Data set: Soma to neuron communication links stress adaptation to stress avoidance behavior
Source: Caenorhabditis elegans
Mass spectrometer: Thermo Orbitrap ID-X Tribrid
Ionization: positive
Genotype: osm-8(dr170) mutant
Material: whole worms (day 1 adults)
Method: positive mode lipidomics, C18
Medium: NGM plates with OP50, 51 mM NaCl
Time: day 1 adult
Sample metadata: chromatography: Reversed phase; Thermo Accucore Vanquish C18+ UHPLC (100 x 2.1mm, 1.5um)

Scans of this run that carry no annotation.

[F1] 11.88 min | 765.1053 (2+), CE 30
184.0732	100
185.0768	5
511.3903	13
570.5492	7
592.5330	15
593.5358	5
716.5261	14
753.6123	6
775.5945	14
776.5985	10

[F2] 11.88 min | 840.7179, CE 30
88.1661	25
184.0739	100
201.7168	28
360.5211	32
370.3524	27

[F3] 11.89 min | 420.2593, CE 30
51.0544	81
66.0210	79
92.8841	80
207.2121	77
222.9917	73
223.0874	77
242.1035	100
311.1769	77
333.6772	76
357.6957	78

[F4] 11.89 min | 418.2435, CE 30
62.7535	80
65.6825	67
88.1116	100
116.2701	79
152.2269	84
167.0180	76
260.5986	72
288.9684	80

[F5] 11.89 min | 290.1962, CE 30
51.5311	23
91.8172	25
95.9369	23
169.0864	100
169.1033	24

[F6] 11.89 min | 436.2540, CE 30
50.4206	49
57.0702	51
81.2092	47
149.0236	100
259.5007	48
281.6554	46

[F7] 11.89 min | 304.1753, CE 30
50.7954	84
58.8003	100
89.3000	92
107.5675	89
251.8463	94

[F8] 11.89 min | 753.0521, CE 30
184.0733	100

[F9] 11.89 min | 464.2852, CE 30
88.1121	100
91.8767	67
146.9975	73
362.7459	73

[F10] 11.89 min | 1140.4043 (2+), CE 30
184.0732	100
511.3912	10
570.5482	7
592.5321	12
716.5223	17
753.6130	12
774.5891	5
775.5937	30
776.6010	7
2129.2949	5

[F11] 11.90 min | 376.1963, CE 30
88.1123	100
156.1718	50
221.1842	49
301.3466	54

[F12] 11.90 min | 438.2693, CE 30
112.0227	92
123.6968	100
128.6497	99
311.3202	95

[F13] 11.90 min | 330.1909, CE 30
60.5710	91
61.3022	78
77.9782	95
88.1124	100
102.6249	85
109.4464	80
123.0810	78
225.4076	88
245.3937	89

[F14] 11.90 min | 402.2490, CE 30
54.0241	45
63.3018	42
88.1119	100
95.3896	41
103.0604	41

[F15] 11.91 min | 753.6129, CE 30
184.0735	100

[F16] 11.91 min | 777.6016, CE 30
132.1087	13
146.9818	100
148.9858	14
572.5544	25
594.5367	43
595.5384	31
637.5208	37
718.5316	25
719.5284	26
777.6096	16

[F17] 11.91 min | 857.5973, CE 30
146.9816	96
152.8452	10
184.0733	19
212.9173	11
475.1717	11
534.6819	12
570.5457	14
592.5323	62
716.5205	60
775.6001	100

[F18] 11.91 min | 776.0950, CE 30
86.0963	22
146.9817	100
570.5476	25
571.5504	9
592.5292	53
593.5327	20
716.5219	29
717.5255	12

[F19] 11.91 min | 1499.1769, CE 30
184.0732	100
746.5693	7
753.6159	9

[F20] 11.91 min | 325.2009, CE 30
70.0853	85
106.8664	82
165.9591	90
185.1292	100
263.2456	91

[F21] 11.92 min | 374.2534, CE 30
88.1119	98
99.0440	84
102.1285	83
169.0864	100

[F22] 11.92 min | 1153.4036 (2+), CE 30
184.0736	32
502.2432	22
592.5297	51
593.5311	70
716.5269	48
717.5255	65
775.6019	100
776.5947	99
777.6110	37
778.6028	23

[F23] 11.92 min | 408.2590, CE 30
72.6439	89
82.0341	92
140.3162	100

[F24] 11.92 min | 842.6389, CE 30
94.7124	8
98.6343	8
184.0731	100
210.5172	9
216.6304	8
634.5589	9

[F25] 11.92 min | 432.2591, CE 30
88.1121	100
143.1803	43
319.7961	44
426.0896	43

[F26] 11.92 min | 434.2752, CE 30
71.7376	68
88.1115	100
138.6925	60
150.0616	56
203.3960	58

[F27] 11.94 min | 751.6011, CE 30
184.0732	100

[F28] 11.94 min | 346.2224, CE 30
83.9637	78
119.0502	100
141.9794	89
165.1755	83
189.1868	84
284.3232	83

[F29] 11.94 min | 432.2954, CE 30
50.3653	28
88.1119	100
89.4528	27
223.6171	32
266.5146	28
341.8928	28

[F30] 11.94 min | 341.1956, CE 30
50.7151	86
85.3202	100
98.4448	80

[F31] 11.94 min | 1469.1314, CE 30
184.0732	100
753.6103	9

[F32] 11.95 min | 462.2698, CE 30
70.0891	64
88.1119	92
102.1279	100
364.9111	51
394.8899	48

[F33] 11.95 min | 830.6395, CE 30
101.9899	6
143.1374	6
146.9825	22
184.0731	100
309.3511	7
362.9991	7
537.2850	7
647.5034	39
771.4926	15

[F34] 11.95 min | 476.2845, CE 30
62.0099	60
86.0122	77
88.1121	100
144.8110	66
190.2392	66
380.0695	64

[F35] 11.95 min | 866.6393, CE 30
103.8676	25
184.0739	100
310.8852	26
516.7805	25
613.1979	21

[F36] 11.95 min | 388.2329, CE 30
53.6481	19
59.0604	26
60.0406	17
70.8116	22
88.1121	100
199.5448	17

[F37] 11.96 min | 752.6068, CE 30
184.0734	100

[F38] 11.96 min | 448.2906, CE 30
79.9166	25
88.1120	100
95.9353	27
251.0667	27
282.8836	27

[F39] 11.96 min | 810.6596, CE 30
184.0734	100

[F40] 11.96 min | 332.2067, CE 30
51.1353	81
74.3810	84
87.2968	70
88.1122	100
253.5529	85

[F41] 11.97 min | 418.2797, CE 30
73.7730	70
88.1123	100
91.7913	83
117.2200	69
123.0814	70
319.5015	73
359.9838	75

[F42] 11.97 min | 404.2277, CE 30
54.5398	59
88.1120	100
106.7354	61
148.3789	56
179.6401	64
302.1322	61

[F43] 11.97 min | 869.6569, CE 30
184.0732	100
185.0771	8
207.9769	5
300.0143	9
349.7995	5
371.3993	4
811.6133	7

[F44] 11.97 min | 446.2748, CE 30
69.9734	34
88.1119	100
123.8452	30
278.9685	31

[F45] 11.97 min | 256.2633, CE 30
66.0830	17
111.9115	18
174.8580	16
256.2635	100

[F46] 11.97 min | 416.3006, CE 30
57.9963	36
85.0252	37
88.1120	100
97.0641	43
368.0356	35

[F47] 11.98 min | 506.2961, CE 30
66.0767	49
69.6109	45
88.1120	100
334.9080	50
338.4409	53

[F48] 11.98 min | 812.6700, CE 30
184.0733	100
185.0766	23
186.0776	8

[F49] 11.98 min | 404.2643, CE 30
50.9248	32
59.0603	33
88.1120	100
351.8957	32

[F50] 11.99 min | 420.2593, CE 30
50.5142	81
56.4973	76
98.4381	79
99.0439	100
141.3654	74

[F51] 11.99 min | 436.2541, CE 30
50.9541	18
51.8108	14
61.2437	15
91.1725	16
94.4539	15
149.0235	100
150.7119	18
155.7553	17
167.0336	29
183.3158	16

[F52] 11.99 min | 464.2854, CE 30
74.0964	100
97.8634	59
157.8205	61
173.2020	61
383.0835	57

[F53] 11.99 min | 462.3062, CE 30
66.6623	57
88.1119	61
102.1276	100
188.7056	54
303.9667	55

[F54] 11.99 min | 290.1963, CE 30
57.7930	29
70.4415	27
87.2974	31
106.4130	27
127.0757	53
169.0863	100

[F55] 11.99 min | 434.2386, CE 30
88.1119	100
98.0700	41
146.6307	44

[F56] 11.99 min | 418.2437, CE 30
69.0896	45
70.9435	51
88.1120	100
102.1282	71

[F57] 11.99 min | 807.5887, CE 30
86.0964	5
146.9817	14
184.0731	100
591.5385	16
624.5049	11

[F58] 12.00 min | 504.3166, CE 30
88.1120	100
121.0995	50
344.0975	39
376.0441	43

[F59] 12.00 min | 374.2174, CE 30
88.1122	100
177.9033	43
179.1919	37
296.0815	47

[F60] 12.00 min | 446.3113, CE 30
69.9813	40
87.4428	38
88.1121	100
102.1279	59

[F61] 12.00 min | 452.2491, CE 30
79.9533	69
133.0861	90
164.9462	80
239.1484	100

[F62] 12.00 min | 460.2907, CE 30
59.0604	38
159.0654	100
354.0405	47
383.3180	60

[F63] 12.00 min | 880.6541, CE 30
184.0733	100

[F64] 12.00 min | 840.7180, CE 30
117.8961	63
184.0729	100
216.2434	74
225.7792	58

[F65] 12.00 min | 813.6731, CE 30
86.0965	5
184.0732	100
185.0767	36
186.0773	23

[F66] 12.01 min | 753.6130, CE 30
184.0734	100

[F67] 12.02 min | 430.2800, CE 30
58.0199	28
62.8967	32
78.9051	31
83.0897	31
88.1121	100
108.1101	34

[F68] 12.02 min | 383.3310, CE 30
88.0419	19
88.1120	22
94.9407	17
346.7074	19
380.9438	19
383.3285	100

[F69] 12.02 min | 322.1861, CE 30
65.5499	100
80.6489	83
80.6722	96
81.2194	92
88.8456	84
116.1245	89

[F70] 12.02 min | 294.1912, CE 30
61.7227	81
97.2096	86
100.7485	97
221.1167	100
247.0440	91

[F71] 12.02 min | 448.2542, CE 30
88.1118	100
130.6589	20

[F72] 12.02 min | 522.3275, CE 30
147.9114	18
189.8929	19
338.2493	20
422.4015	100

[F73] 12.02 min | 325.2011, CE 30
55.8383	85
80.6811	83
95.6048	100
176.6190	88
291.2194	96

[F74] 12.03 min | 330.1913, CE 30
50.8648	82
53.7003	75
59.9741	75
88.1720	70
111.6028	77
169.0870	92
178.2453	100
181.3177	90
191.2789	77

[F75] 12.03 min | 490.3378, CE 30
57.0379	34
59.0598	41
88.1120	100
112.9964	43
410.3664	49

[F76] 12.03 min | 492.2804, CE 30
59.0601	45
102.1281	100
149.1575	42
183.0001	45
462.9870	38

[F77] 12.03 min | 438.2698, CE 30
59.0603	79
59.8229	60
89.0597	97
131.4361	63
133.0855	100

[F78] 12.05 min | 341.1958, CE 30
65.9481	100
93.8977	81
233.7684	95
235.9984	90
239.1150	92

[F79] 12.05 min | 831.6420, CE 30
104.8570	5
146.9817	72
170.9897	5
184.0734	70
185.0758	7
627.5366	20
649.5165	100
773.5048	34
810.6188	5

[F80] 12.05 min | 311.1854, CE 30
73.9088	100
98.8895	98
254.3011	98
304.0840	97

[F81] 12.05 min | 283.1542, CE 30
55.1423	88
66.0494	99
106.2286	81
108.0118	82
145.4320	100
197.6867	80

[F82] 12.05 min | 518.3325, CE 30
59.0603	89
88.1119	100
102.1273	79
178.8150	54
265.7641	53

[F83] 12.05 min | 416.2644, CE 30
88.1122	100
97.1221	49
102.1276	59
140.1288	46
186.1644	51
276.0888	52
311.0818	47
317.8565	47
359.9922	52

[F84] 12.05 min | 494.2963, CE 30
53.1537	90
59.3380	84
75.4202	91
95.8570	100
96.8090	84
105.8930	90
137.3787	97
183.4081	88
473.6761	95

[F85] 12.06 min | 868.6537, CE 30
184.0733	100
810.6024	8

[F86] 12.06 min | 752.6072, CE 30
184.0732	100

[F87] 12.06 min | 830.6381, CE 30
184.0733	100
377.4418	4
448.1505	5
560.7557	4
647.5078	6
772.5830	7

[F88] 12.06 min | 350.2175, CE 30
62.0306	76
63.9897	70
90.0273	68
153.8845	69
173.8208	100
207.2356	72
243.0018	77
248.8915	68
305.7390	68
344.4062	73

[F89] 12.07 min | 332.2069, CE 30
71.6867	88
74.0960	74
88.1123	100
134.6791	82
277.2495	84

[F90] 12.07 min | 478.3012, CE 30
58.0390	11
88.1121	100
91.0706	13
151.0777	11
224.8917	14
474.9795	14

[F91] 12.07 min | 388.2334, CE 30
50.9936	26
88.1120	100
106.3482	22
176.7363	25

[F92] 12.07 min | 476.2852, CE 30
59.0605	100
137.0966	99
231.1380	82
243.7334	85
409.4840	88

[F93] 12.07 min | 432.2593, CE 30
59.0604	25
88.1119	100
200.1349	21
353.9108	20

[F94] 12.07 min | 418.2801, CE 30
88.1122	100
149.8899	37
288.1193	36
338.1140	49

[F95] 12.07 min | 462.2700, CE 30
66.2653	53
72.4739	53
88.1124	100
88.2505	52
96.5159	54
100.8070	53
174.2632	58
246.1125	50
328.4978	59
331.3676	55

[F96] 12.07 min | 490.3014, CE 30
59.0112	30
59.0604	47
88.1120	100
123.0797	27
153.0488	29

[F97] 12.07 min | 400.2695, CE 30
88.1120	100
102.1273	53
140.0506	51
280.0774	51

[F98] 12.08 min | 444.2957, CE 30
59.0604	68
81.9050	55
88.1119	100
89.0414	54
149.0296	48
221.2297	60

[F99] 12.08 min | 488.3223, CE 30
56.9610	32
65.9865	37
88.1119	100
260.9584	33
283.7957	31
308.9138	33

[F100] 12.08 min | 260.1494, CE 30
55.3685	93
155.1065	92
198.8703	100

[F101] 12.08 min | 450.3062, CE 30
59.0603	62
75.0778	47
78.8976	48
88.1121	100
97.0646	37
123.0799	38
266.8320	41
386.9034	41

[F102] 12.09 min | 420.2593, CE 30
54.6432	72
59.0602	78
68.1034	69
68.2593	73
88.1121	100
118.2919	68
123.4754	65
192.7454	69
212.4900	99
374.1098	73

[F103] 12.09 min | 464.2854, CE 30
63.0409	85
74.0962	100
82.2788	81
92.3562	76
103.6991	85

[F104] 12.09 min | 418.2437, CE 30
50.3555	43
63.9868	55
88.1119	100
99.0434	55
101.7712	47
112.2608	46
304.5172	55
339.5262	54

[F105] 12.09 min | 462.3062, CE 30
88.1119	100
99.0438	61
102.1271	53
120.1248	31

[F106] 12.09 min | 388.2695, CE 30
56.6422	19
59.0604	19
64.0698	17
64.6656	18
88.1118	100
100.7504	16
107.8039	22
125.3918	21
186.5343	19

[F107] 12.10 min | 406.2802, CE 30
88.1123	100
113.0591	62
226.1055	51
278.7885	51

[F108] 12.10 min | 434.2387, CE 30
59.0605	43
74.0961	47
88.1120	100
170.9744	43
207.9380	35
304.1835	37

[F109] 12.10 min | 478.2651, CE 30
59.0605	16
60.0451	11
88.1117	100
312.1051	12

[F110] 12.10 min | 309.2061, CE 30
123.0793	92
124.1336	86
135.9702	81
135.9824	100
140.1617	88

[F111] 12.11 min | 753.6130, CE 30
184.0732	100

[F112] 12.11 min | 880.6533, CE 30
117.8790	5
135.8299	4
184.0733	100
209.9871	4
255.1747	4

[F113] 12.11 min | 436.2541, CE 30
71.0854	11
149.0231	100
167.0343	18
220.2208	10

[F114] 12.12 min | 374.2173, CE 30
88.1119	100
111.0800	35
184.9456	38
268.7659	38

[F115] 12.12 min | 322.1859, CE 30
62.8799	100
67.8564	90

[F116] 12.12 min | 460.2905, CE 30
88.1116	56
102.1275	53
102.9803	38
119.0850	85
159.0653	100
383.3151	64
410.8405	37

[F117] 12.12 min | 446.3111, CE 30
68.7353	32
88.1121	100
90.6719	30

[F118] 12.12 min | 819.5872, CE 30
113.9827	43
122.9966	35
146.9817	42
184.0734	65
246.8470	38
598.8427	43
603.5320	100
